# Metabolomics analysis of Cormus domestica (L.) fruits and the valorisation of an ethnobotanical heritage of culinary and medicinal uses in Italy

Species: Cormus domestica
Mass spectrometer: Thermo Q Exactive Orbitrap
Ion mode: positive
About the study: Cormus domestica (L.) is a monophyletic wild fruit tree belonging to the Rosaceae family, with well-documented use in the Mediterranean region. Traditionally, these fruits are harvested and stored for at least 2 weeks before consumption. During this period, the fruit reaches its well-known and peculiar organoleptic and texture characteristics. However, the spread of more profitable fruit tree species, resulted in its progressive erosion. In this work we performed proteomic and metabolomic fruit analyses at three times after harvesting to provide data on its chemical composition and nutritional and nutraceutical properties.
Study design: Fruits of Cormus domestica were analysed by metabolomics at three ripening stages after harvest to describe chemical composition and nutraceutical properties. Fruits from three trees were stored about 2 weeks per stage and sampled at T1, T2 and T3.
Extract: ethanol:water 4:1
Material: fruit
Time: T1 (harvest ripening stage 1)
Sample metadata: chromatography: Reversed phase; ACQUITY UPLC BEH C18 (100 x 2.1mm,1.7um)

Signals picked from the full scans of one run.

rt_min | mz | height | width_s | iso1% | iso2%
8.84 | 348.3257 | 5.2e6 | 3 | 26 | -
8.84 | 318.2788 | 2.0e6 | 3 | 26 | -
8.84 | 249.1458 | 1.9e6 | 3 | - | -
8.84 | 207.1351 | 1.8e6 | 3 | - | -
8.84 | 419.2399 | 1.3e6 | 3 | 20 | -
8.85 | 227.1639 | 1.4e6 | 3 | - | -
8.85 | 263.1978 | 1.3e6 | 7 | - | -
8.86 | 223.1664 | 2.1e6 | 3 | 17 | -
8.86 | 335.2189 | 2.1e6 | 5 | 21 | -
8.86 | 295.2265 | 1.2e6 | 6 | - | -
8.86 | 252.2295 | 6.2e6 | 3 | 17 | -
8.86 | 231.2458 | 1.5e6 | 3 | - | -
8.86 | 333.2033 | 1.2e6 | 3 | 21 | -
8.87 | 323.2190 | 3.8e6 | 7 | 20 | -
8.87 | 141.9584 | 2.9e6 | 10 | - | -
8.87 | 212.2370 | 1.7e6 | 3 | - | -
8.87 | 186.2214 | 1.3e6 | 3 | - | -
8.87 | 527.3340 | 1.5e6 | 3 | 36 | -
8.87 | 338.2605 | 1.5e6 | 3 | 25 | -
8.87 | 301.2847 | 1.4e6 | 3 | - | -
8.88 | 296.2194 | 2.7e6 | 3 | 17 | -
8.88 | 267.1564 | 1.7e6 | 3 | - | -
8.88 | 186.1850 | 1.7e6 | 3 | - | -
8.88 | 228.1957 | 1.2e6 | 3 | - | -
8.89 | 162.9914 | 1.4e6 | 9 | - | -
8.90 | 241.1769 | 1.6e6 | 3 | - | -
8.91 | 361.1981 | 1.4e6 | 3 | 19 | -
8.91 | 247.1665 | 1.4e6 | 3 | - | -
8.92 | 279.1928 | 9.7e6 | 3 | 16 | -
8.92 | 271.2265 | 2.8e6 | 3 | 18 | -
8.92 | 237.1457 | 1.3e6 | 4 | - | -
8.93 | 257.2108 | 1.4e6 | 6 | - | -
8.93 | 256.2631 | 1.1e6 | 10 | 23 | -
8.94 | 254.2475 | 4.5e6 | 3 | 15 | -
8.94 | 265.1771 | 1.7e6 | 5 | 17 | -
8.95 | 347.1250 | 1.4e6 | 3 | 22 | -
8.96 | 249.1822 | 5.5e6 | 3 | 14 | -
8.96 | 129.0520 | 4.4e6 | 16 | - | -
8.96 | 221.1170 | 3.0e6 | 3 | 16 | -
8.96 | 294.2062 | 2.8e6 | 3 | 18 | -
8.96 | 141.9584 | 2.6e6 | 7 | - | -
8.96 | 191.1792 | 1.3e6 | 3 | - | -
8.96 | 337.2345 | 1.2e6 | 8 | - | -
8.96 | 198.1850 | 1.0e6 | 3 | - | -
8.97 | 299.1616 | 8.6e6 | 3 | 17 | -
8.97 | 102.1276 | 5.6e6 | 133 | - | -
8.97 | 338.2604 | 2.0e6 | 3 | 20 | 36
8.97 | 283.1877 | 1.9e6 | 3 | 16 | -
8.97 | 251.1614 | 1.5e6 | 4 | - | -
8.99 | 297.2422 | 3.1e6 | 3 | 21 | -
8.99 | 319.2241 | 7.4e6 | 3 | 20 | -
8.99 | 453.1669 | 2.0e6 | 3 | 26 | -
8.99 | 267.1564 | 1.4e6 | 5 | - | -
9.00 | 415.2111 | 4.1e6 | 3 | 26 | -
9.00 | 149.0959 | 3.3e6 | 3 | 9 | -
9.00 | 333.2032 | 1.2e6 | 6 | - | -
9.00 | 359.2400 | 6.4e6 | 3 | 19 | -
9.00 | 354.2846 | 3.4e6 | 3 | 18 | -
9.01 | 230.2476 | 6.0e6 | 3 | 15 | -
9.02 | 346.3101 | 9.1e6 | 3 | 26 | 3
9.03 | 335.2190 | 2.7e6 | 3 | 20 | -
9.03 | 259.1665 | 1.4e6 | 3 | 17 | -
9.03 | 318.2788 | 4.6e6 | 3 | 22 | -
9.04 | 90.9765 | 4.5e6 | 65 | - | -
9.04 | 269.1719 | 1.2e6 | 3 | - | -
9.04 | 191.1792 | 1.2e6 | 3 | - | -
9.05 | 249.1822 | 6.3e6 | 3 | 14 | -
9.05 | 325.1982 | 1.9e6 | 3 | 16 | -
9.05 | 338.2608 | 2.6e6 | 3 | 29 | 32
9.05 | 311.1612 | 1.4e6 | 3 | - | -
9.05 | 209.1897 | 1.0e6 | 2 | - | -
9.06 | 173.9847 | 3.7e6 | 7 | - | -
9.06 | 76.0737 | 2.5e6 | 1 | - | -
9.06 | 513.2303 | 1.7e6 | 2 | - | -
9.06 | 162.9914 | 1.5e6 | 11 | - | -
9.07 | 348.3256 | 5.0e6 | 3 | 29 | -
9.07 | 76.0736 | 3.1e6 | 2 | - | -
9.07 | 241.1771 | 2.6e6 | 3 | 9 | -
9.07 | 221.1896 | 1.0e6 | 3 | - | -
9.08 | 212.2369 | 2.7e6 | 3 | 13 | -
9.08 | 91.0524 | 2.5e6 | 3 | - | -
9.08 | 134.0962 | 1.3e6 | 3 | - | -
9.08 | 183.1351 | 1.2e6 | 3 | - | -
9.10 | 221.1171 | 9.7e5 | 3 | - | -
9.10 | 489.3570 | 8.6e6 | 3 | 33 | 7
9.10 | 471.3465 | 7.0e6 | 2 | 32 | 6
9.10 | 141.9583 | 2.5e6 | 2 | - | -
9.10 | 453.3359 | 2.3e6 | 2 | 43 | -
9.10 | 292.2240 | 1.2e6 | 4 | - | -
9.10 | 309.2059 | 1.1e6 | 3 | - | -
9.11 | 145.0493 | 3.5e6 | 85 | - | -
9.11 | 579.3272 | 1.1e6 | 2 | - | -
9.11 | 605.3355 | 1.1e6 | 3 | 43 | -
9.11 | 127.0388 | 4.2e6 | 84 | - | -
9.11 | 325.1982 | 2.8e6 | 3 | 15 | -
9.11 | 272.2583 | 2.0e6 | 3 | 16 | -
9.11 | 267.1565 | 1.3e6 | 3 | - | -
9.11 | 339.2142 | 1.3e6 | 3 | - | -
9.11 | 294.2400 | 9.9e5 | 2 | - | -
9.12 | 140.0680 | 1.5e6 | 26 | - | -
9.13 | 349.0596 | 1.2e6 | 3 | - | -
9.14 | 335.2190 | 3.1e6 | 4 | 21 | -
9.14 | 302.2839 | 2.7e6 | 3 | 23 | -
9.15 | 338.2602 | 2.8e6 | 3 | 24 | 33
9.15 | 257.1508 | 2.6e6 | 3 | 19 | -
9.17 | 365.1355 | 2.1e6 | 3 | 21 | -
9.17 | 331.1876 | 1.5e6 | 3 | 18 | -
9.18 | 355.2451 | 2.2e6 | 3 | 19 | -
9.18 | 277.1796 | 7.1e6 | 3 | 19 | -
9.18 | 323.2190 | 3.0e6 | 3 | 19 | -
9.18 | 271.1665 | 1.4e6 | 3 | - | -
9.19 | 299.1615 | 8.0e6 | 3 | 18 | -
9.19 | 161.0958 | 1.5e6 | 3 | - | -
9.19 | 203.1064 | 1.0e6 | 3 | - | -
9.19 | 489.3568 | 1.8e6 | 3 | 33 | -
9.19 | 290.2839 | 1.7e6 | 3 | 20 | -
9.20 | 348.3257 | 7.8e6 | 3 | 24 | 3
9.20 | 471.3464 | 1.1e6 | 3 | 32 | -
9.21 | 437.1929 | 2.3e6 | 3 | 26 | -
9.21 | 244.2632 | 1.0e6 | 3 | - | -
9.22 | 361.1980 | 1.5e6 | 3 | 22 | -
9.23 | 162.9914 | 1.3e6 | 7 | - | -
9.23 | 267.1563 | 3.8e6 | 3 | 14 | -
9.23 | 173.9847 | 3.5e6 | 68 | - | -
9.23 | 353.2298 | 9.6e5 | 5 | - | -
9.24 | 293.2087 | 2.7e6 | 4 | 18 | -
9.24 | 141.9584 | 2.2e6 | 5 | - | -
9.24 | 333.2032 | 2.5e6 | 3 | 19 | -
9.24 | 287.1979 | 1.4e6 | 3 | - | -
9.25 | 249.1847 | 4.6e6 | 3 | 18 | -
9.25 | 271.1665 | 2.0e6 | 3 | 19 | -
9.25 | 311.2210 | 1.4e6 | 5 | - | -
9.25 | 301.1772 | 1.4e6 | 3 | - | -
9.25 | 343.2952 | 5.9e6 | 3 | 20 | -
9.25 | 365.2770 | 5.5e6 | 3 | 23 | -
9.26 | 340.2479 | 1.0e6 | 2 | - | -
9.26 | 361.1772 | 9.9e5 | 2 | - | -
9.27 | 309.2034 | 2.9e6 | 3 | 19 | -
9.27 | 511.3390 | 2.0e6 | 3 | 29 | -
9.27 | 281.1721 | 1.7e6 | 4 | 14 | -
9.28 | 357.2010 | 1.1e6 | 5 | - | -
9.28 | 306.2789 | 6.1e6 | 3 | 21 | -
9.28 | 330.2635 | 4.5e6 | 3 | 18 | -
9.28 | 295.2265 | 3.6e6 | 4 | 20 | -
9.28 | 219.1740 | 1.2e6 | 4 | - | -
9.28 | 277.2148 | 9.6e5 | 8 | - | -
9.29 | 256.2631 | 1.7e6 | 4 | 18 | -
9.29 | 393.2607 | 1.1e6 | 8 | 23 | -
9.31 | 191.0853 | 4.5e6 | 3 | 15 | -
9.31 | 227.1638 | 1.8e6 | 4 | 15 | -
9.31 | 277.1197 | 1.7e6 | 3 | - | -
9.32 | 221.1508 | 2.4e6 | 3 | 15 | -
9.32 | 225.1819 | 1.2e6 | 3 | - | -
9.33 | 349.2345 | 1.8e6 | 3 | 29 | -
9.33 | 162.9914 | 1.4e6 | 3 | - | -
9.34 | 187.1326 | 1.1e6 | 7 | - | -
9.34 | 141.9584 | 2.1e6 | 7 | - | -
9.35 | 289.2135 | 1.5e6 | 4 | 20 | -
9.35 | 265.1771 | 1.4e6 | 5 | - | -
9.35 | 163.0751 | 4.9e6 | 4 | 10 | -
9.35 | 195.1016 | 3.3e6 | 3 | 14 | -
9.35 | 381.2607 | 1.8e6 | 4 | 24 | -
9.35 | 343.1537 | 1.7e6 | 4 | 18 | -
9.35 | 256.2995 | 1.1e6 | 3 | - | -
9.36 | 273.1458 | 3.6e6 | 3 | 18 | -
9.36 | 379.2450 | 2.6e6 | 4 | 24 | -
9.36 | 200.2006 | 1.8e6 | 3 | - | -
9.36 | 185.0570 | 1.2e6 | 3 | - | -
9.36 | 347.2553 | 1.2e6 | 4 | 23 | -
9.37 | 161.0958 | 3.0e6 | 5 | 11 | -
9.37 | 487.3413 | 2.0e6 | 3 | 29 | -
9.37 | 469.3306 | 1.2e6 | 3 | 40 | -
9.38 | 318.3152 | 2.6e6 | 3 | 22 | -
9.38 | 284.2218 | 1.4e6 | 3 | - | -
9.38 | 349.1407 | 1.1e6 | 3 | - | -
9.39 | 201.0883 | 3.9e6 | 3 | 11 | -
9.39 | 159.1166 | 2.3e6 | 3 | 13 | -
9.39 | 255.1927 | 2.0e6 | 5 | 12 | -
9.39 | 305.1507 | 1.3e6 | 3 | - | -
9.39 | 177.1271 | 1.2e6 | 3 | - | -
9.39 | 175.1115 | 1.0e6 | 3 | - | -
9.39 | 312.2530 | 9.9e5 | 3 | - | -
9.41 | 273.1822 | 1.3e6 | 3 | - | -
9.41 | 296.2582 | 9.7e5 | 3 | - | -
9.41 | 255.2427 | 1.6e6 | 3 | 17 | -
9.42 | 251.1640 | 1.3e6 | 3 | - | -
9.42 | 342.3726 | 9.8e5 | 2 | - | -
9.43 | 162.9915 | 1.3e6 | 15 | - | -
9.45 | 163.0387 | 7.9e6 | 2 | 8 | -
9.45 | 181.0493 | 6.7e6 | 2 | 11 | -
9.45 | 579.2923 | 6.2e6 | 2 | 35 | 9
9.45 | 205.0857 | 5.0e6 | 2 | 12 | -
9.45 | 317.1147 | 4.5e6 | 3 | 17 | -
9.45 | 324.2165 | 3.7e6 | 3 | 17 | -
9.45 | 338.2320 | 2.8e6 | 3 | 24 | -
9.45 | 363.1110 | 1.6e6 | 3 | 20 | -
9.45 | 569.3810 | 1.4e6 | 2 | 37 | -
9.45 | 369.1281 | 1.3e6 | 3 | - | -
9.45 | 361.1981 | 1.2e6 | 3 | - | -
9.45 | 223.0965 | 1.1e6 | 3 | - | -
9.45 | 511.3390 | 1.0e6 | 3 | 36 | -
9.45 | 286.2738 | 1.9e6 | 2 | 19 | -
9.45 | 310.2007 | 1.1e6 | 2 | - | -
9.47 | 305.2108 | 8.6e6 | 3 | 21 | -
9.47 | 338.2662 | 2.9e6 | 3 | - | -
9.47 | 309.2784 | 9.6e5 | 3 | - | -
9.47 | 349.2709 | 5.3e6 | 3 | 22 | -
9.49 | 313.1431 | 3.1e6 | 2 | 23 | -
9.49 | 333.2032 | 1.5e6 | 4 | - | -
9.49 | 326.2452 | 1.4e6 | 3 | - | -
9.49 | 351.0991 | 1.0e6 | 2 | - | -
9.49 | 524.4433 | 1.9e6 | 2 | 40 | -
9.49 | 98.9839 | 1.4e6 | 3 | - | -
9.49 | 240.2683 | 1.2e6 | 3 | - | -
9.49 | 211.1090 | 1.1e6 | 3 | - | -
9.50 | 280.2608 | 5.2e6 | 3 | 15 | -
9.50 | 318.2400 | 3.8e6 | 4 | 20 | -
9.50 | 296.2581 | 1.3e6 | 3 | 24 | -
9.50 | 515.5505 | 9.2e6 | 3 | 34 | 6
9.50 | 141.9583 | 2.1e6 | 3 | - | -
9.50 | 295.1666 | 1.6e6 | 3 | - | -
9.51 | 271.2199 | 1.4e6 | 3 | - | -
9.52 | 281.1721 | 9.7e6 | 3 | 14 | -
9.52 | 259.1902 | 3.0e6 | 3 | 17 | -
9.52 | 369.1281 | 2.1e6 | 3 | 17 | -
9.52 | 310.2350 | 2.0e6 | 3 | 21 | -
9.52 | 121.0282 | 1.5e6 | 3 | - | -
9.52 | 255.1927 | 9.5e5 | 4 | - | -
9.53 | 317.1147 | 6.3e6 | 3 | 16 | 8
9.53 | 363.1109 | 2.7e6 | 3 | 20 | -
9.53 | 387.0775 | 1.4e6 | 3 | - | -
9.53 | 288.2532 | 1.2e6 | 3 | - | -
9.53 | 323.2191 | 1.1e6 | 3 | - | -
9.53 | 324.2164 | 4.7e6 | 3 | 18 | -
9.53 | 338.2321 | 3.6e6 | 3 | 22 | -
9.53 | 310.2007 | 1.4e6 | 3 | - | -
9.54 | 338.2661 | 6.1e6 | 3 | 18 | -
9.54 | 283.1877 | 1.0e6 | 3 | - | -
9.54 | 251.2003 | 6.6e6 | 2 | 18 | -
9.54 | 377.2658 | 2.6e6 | 3 | 21 | -
9.54 | 191.1792 | 1.6e6 | 2 | - | -
9.55 | 347.2552 | 1.6e6 | 3 | 25 | -
9.55 | 292.2244 | 1.0e6 | 2 | - | -
9.56 | 173.0781 | 1.3e6 | 49 | - | -
9.57 | 90.9765 | 6.2e6 | 32 | - | -
9.57 | 315.1931 | 2.3e6 | 3 | 17 | -
9.57 | 374.3260 | 1.1e6 | 3 | - | -
9.59 | 265.1771 | 2.3e6 | 3 | - | -
9.59 | 141.9583 | 1.9e6 | 2 | - | -
9.59 | 346.3098 | 1.5e6 | 3 | 26 | -
9.59 | 293.2447 | 1.5e6 | 3 | - | -
9.59 | 359.2550 | 9.7e5 | 3 | - | -
9.60 | 258.2790 | 4.9e6 | 3 | 17 | -
9.60 | 320.2560 | 2.1e6 | 4 | 21 | -
9.60 | 378.2484 | 1.2e6 | 2 | - | -
9.61 | 277.2160 | 5.0e6 | 3 | 22 | -
9.61 | 317.2084 | 4.6e6 | 3 | 23 | -
9.61 | 361.2216 | 4.1e6 | 3 | 22 | -
9.61 | 162.9915 | 1.2e6 | 4 | - | -
9.61 | 495.3443 | 1.1e6 | 3 | - | -
9.61 | 473.3616 | 1.0e6 | 2 | - | -
9.61 | 348.3256 | 5.9e6 | 3 | 28 | -
9.61 | 293.1720 | 3.4e6 | 3 | 16 | -
9.61 | 144.9479 | 3.4e6 | 191 | - | -
9.62 | 200.2006 | 8.5e6 | 3 | 14 | -
9.62 | 222.1825 | 4.4e6 | 3 | 15 | -
9.62 | 91.0543 | 3.2e6 | 3 | - | -
9.62 | 333.2031 | 1.9e6 | 3 | 25 | -
9.62 | 141.9583 | 1.8e6 | 2 | - | -
9.62 | 91.0524 | 1.7e6 | 3 | - | -
9.62 | 83.0815 | 1.6e6 | 3 | - | -
9.62 | 291.1929 | 1.7e6 | 3 | 21 | -
9.63 | 295.1877 | 6.7e6 | 3 | 16 | -
9.63 | 287.2213 | 1.6e6 | 3 | - | -
9.63 | 285.2421 | 3.2e6 | 3 | 17 | -
9.63 | 273.2057 | 1.7e6 | 3 | 18 | -
9.63 | 271.2264 | 1.7e6 | 3 | 27 | -
9.64 | 293.2085 | 6.4e6 | 3 | 19 | -
9.64 | 393.2604 | 1.1e6 | 4 | - | -
9.66 | 141.9583 | 1.9e6 | 3 | - | -
9.66 | 157.0832 | 1.6e6 | 51 | - | -
9.66 | 366.2918 | 1.1e6 | 3 | - | -
9.67 | 284.3309 | 1.5e6 | 3 | - | -
9.67 | 287.1978 | 1.3e6 | 3 | - | -
9.68 | 473.3619 | 2.0e6 | 3 | 37 | -
9.68 | 455.3513 | 1.4e6 | 3 | 35 | -
9.68 | 365.2659 | 4.0e6 | 6 | 22 | -
9.70 | 311.2190 | 8.4e6 | 3 | 17 | -
9.70 | 318.2400 | 2.4e6 | 5 | 21 | -
9.70 | 141.9584 | 1.8e6 | 4 | - | -
9.70 | 185.1144 | 1.5e6 | 51 | - | -
9.70 | 162.9915 | 1.3e6 | 4 | - | -
9.70 | 279.1928 | 5.8e6 | 3 | 15 | 17
9.70 | 125.9861 | 4.1e6 | 51 | - | -
9.70 | 257.2108 | 3.4e6 | 3 | 16 | -
9.70 | 303.1692 | 1.5e6 | 2 | - | -
9.71 | 235.1664 | 1.4e6 | 3 | - | -
9.72 | 379.2815 | 1.1e6 | 3 | 23 | -
9.73 | 321.2398 | 8.8e6 | 3 | 19 | -
9.73 | 313.2735 | 2.5e6 | 3 | 21 | -
9.73 | 299.2579 | 1.6e6 | 3 | - | -
9.73 | 265.1771 | 1.4e6 | 3 | - | -
9.73 | 281.2473 | 1.1e6 | 5 | 18 | -
9.73 | 340.2820 | 8.9e6 | 3 | 19 | -
9.73 | 305.2448 | 1.0e6 | 8 | - | -
9.74 | 214.2162 | 1.7e6 | 3 | 16 | -
9.74 | 171.0987 | 9.5e5 | 51 | - | -
9.74 | 320.2557 | 5.2e6 | 3 | 18 | -
9.74 | 280.2633 | 2.1e6 | 3 | 18 | -
9.74 | 162.9915 | 1.2e6 | 4 | - | -
9.75 | 255.2316 | 1.6e6 | 4 | - | -
9.75 | 141.9584 | 1.6e6 | 5 | - | -
9.75 | 334.3101 | 1.1e6 | 3 | - | -
9.76 | 315.1929 | 9.2e6 | 3 | 18 | -
9.76 | 310.2374 | 4.0e6 | 2 | 18 | -
9.76 | 345.2033 | 1.8e6 | 4 | 23 | -
9.76 | 107.0490 | 1.3e6 | 2 | - | -
9.76 | 311.1616 | 1.3e6 | 2 | - | -
9.76 | 291.1929 | 2.4e6 | 3 | 17 | -
9.77 | 290.2324 | 4.5e6 | 2 | 16 | -
9.77 | 231.1588 | 2.8e6 | 2 | 12 | -
9.77 | 104.1068 | 1.8e6 | 3 | - | -
9.77 | 466.2924 | 1.4e6 | 2 | - | -
9.77 | 302.2324 | 1.1e6 | 2 | - | -
9.77 | 139.1116 | 1.1e6 | 3 | - | -
9.77 | 361.2709 | 4.5e6 | 3 | 22 | -
9.77 | 149.0231 | 4.3e6 | 9 | - | -
9.77 | 339.2891 | 2.8e6 | 3 | 19 | -
9.78 | 74.0963 | 8.5e6 | 51 | 5 | -
9.78 | 88.1119 | 4.4e6 | 52 | - | -
9.78 | 283.1489 | 4.1e6 | 3 | 12 | -
9.78 | 277.2160 | 3.9e6 | 2 | 22 | -
9.78 | 305.1308 | 3.3e6 | 3 | 13 | -
9.78 | 342.2999 | 2.3e6 | 3 | 23 | -
9.78 | 349.2345 | 1.6e6 | 6 | 24 | -
9.78 | 247.2265 | 1.5e6 | 3 | - | -
9.78 | 107.0701 | 1.0e6 | 3 | - | -
9.78 | 179.1427 | 9.9e5 | 2 | - | -
9.78 | 269.2085 | 9.9e6 | 3 | 14 | -
9.78 | 456.2688 | 3.9e6 | 2 | 43 | -
9.78 | 434.2558 | 3.0e6 | 2 | 49 | -
9.78 | 412.2426 | 1.7e6 | 3 | 48 | -
9.78 | 339.1904 | 1.6e6 | 2 | - | -
9.78 | 431.7781 | 1.3e6 | 3 | 56 | -
9.78 | 435.2714 | 1.1e6 | 3 | - | -
9.79 | 500.2951 | 4.6e6 | 2 | 58 | -
9.79 | 478.2820 | 4.6e6 | 3 | 51 | -
9.79 | 453.7911 | 2.0e6 | 3 | 49 | -
9.79 | 224.0559 | 1.1e6 | 3 | - | -
9.79 | 497.8174 | 3.1e6 | 2 | 60 | -
9.79 | 519.8306 | 3.0e6 | 2 | 61 | -
9.79 | 475.8043 | 2.9e6 | 2 | 57 | -
9.79 | 541.8436 | 2.8e6 | 3 | 59 | -
9.79 | 495.3421 | 1.3e6 | 2 | 47 | -
9.79 | 517.3526 | 1.2e6 | 2 | 59 | -
9.79 | 375.2137 | 1.1e6 | 3 | - | -
9.80 | 522.3082 | 3.8e6 | 3 | 59 | -
9.80 | 544.3213 | 3.8e6 | 3 | 62 | -
9.80 | 563.8568 | 2.3e6 | 2 | 61 | -
9.80 | 585.8698 | 1.6e6 | 3 | 68 | -
9.80 | 566.3344 | 3.3e6 | 3 | 53 | -
9.80 | 588.3473 | 2.4e6 | 2 | 58 | -
9.80 | 610.3607 | 1.7e6 | 2 | 58 | -
9.80 | 607.8827 | 1.3e6 | 2 | 64 | -
9.81 | 304.2481 | 4.3e6 | 3 | 16 | -
9.81 | 632.3737 | 1.3e6 | 2 | 67 | -
9.81 | 332.2792 | 9.5e5 | 3 | - | -
9.81 | 199.1690 | 9.0e6 | 3 | 14 | -
9.81 | 111.1167 | 4.7e6 | 3 | 9 | -
9.81 | 287.2215 | 2.5e6 | 3 | 18 | -
9.81 | 439.3390 | 1.4e6 | 3 | 24 | -
9.82 | 300.2896 | 1.2e6 | 3 | - | -
9.82 | 307.2606 | 1.0e6 | 3 | - | -
9.83 | 313.2346 | 3.6e6 | 4 | 16 | -
9.83 | 493.3284 | 2.8e6 | 3 | 33 | -
9.83 | 339.1905 | 2.4e6 | 3 | 20 | -
9.83 | 310.1688 | 1.0e6 | 2 | - | -
9.83 | 277.2160 | 6.7e6 | 2 | 18 | -
9.83 | 273.2058 | 4.9e6 | 3 | - | -
9.83 | 393.2608 | 1.6e6 | 4 | - | -
9.85 | 357.2608 | 2.9e6 | 3 | 22 | -
9.85 | 311.1260 | 2.8e6 | 4 | 13 | -
9.85 | 315.1563 | 2.4e6 | 2 | 18 | -
9.85 | 335.2188 | 2.3e6 | 3 | 17 | -
9.85 | 330.3363 | 1.8e6 | 3 | 18 | -
9.85 | 263.1979 | 1.6e6 | 3 | - | -
9.85 | 341.1450 | 1.5e6 | 3 | - | -
9.85 | 367.2154 | 1.5e6 | 3 | - | -
9.86 | 341.2060 | 6.6e6 | 3 | 19 | -
9.86 | 335.1889 | 1.9e6 | 2 | 24 | -
9.86 | 381.1944 | 1.9e6 | 3 | 27 | -
9.86 | 409.1932 | 1.1e6 | 3 | - | -
9.86 | 331.1876 | 1.2e6 | 2 | - | -
9.87 | 320.2555 | 3.0e6 | 2 | 19 | -
9.87 | 401.2869 | 2.1e6 | 3 | 19 | -
9.87 | 508.2957 | 1.5e6 | 5 | - | -
9.87 | 113.0959 | 1.0e6 | 9 | - | -
9.87 | 298.2738 | 9.8e5 | 2 | - | -
9.87 | 269.2084 | 2.3e6 | 3 | 16 | -
9.87 | 375.2139 | 1.6e6 | 2 | - | -
